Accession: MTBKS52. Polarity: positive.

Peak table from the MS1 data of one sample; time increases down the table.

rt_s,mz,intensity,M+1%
113,666.068,5.3e1,-
113,361.000,3.4e1,-
113,308.579,3.2e1,-
113,219.048,2.6e1,-
113,275.561,4.6e1,-
113,213.979,3.1e1,-
114,241.153,7.1e1,-
114,152.054,4.3e1,-
115,189.123,5.3e1,-
115,113.966,5.0e1,-
115,213.124,1.7e1,-
115,159.028,3.2e1,-
115,322.080,3.1e1,-
115,148.061,1.9e1,-
116,142.050,2.5e1,-
116,158.960,3.8e1,-
117,133.107,4.1e1,-
117,449.228,1.7e1,-
118,260.166,4.8e1,-
118,247.132,3.5e1,-
118,121.064,1.9e1,-
118,411.014,2.4e1,-
118,589.117,2.1e1,-
119,268.565,3.0e1,-
121,233.152,4.3e1,-
121,116.069,4.9e1,-
122,288.204,2.8e1,-
122,474.222,2.3e1,-
123,133.107,6.1e1,-
123,322.084,1.7e1,-
123,193.125,1.7e1,-
124,155.001,2.0e1,-
124,102.093,2.4e1,-
124,115.967,1.6e1,-
125,239.104,3.4e1,-
125,111.020,1.8e1,-
126,128.952,4.3e1,-
126,347.118,2.9e1,-
126,145.936,1.9e1,-
127,184.060,3.4e1,-
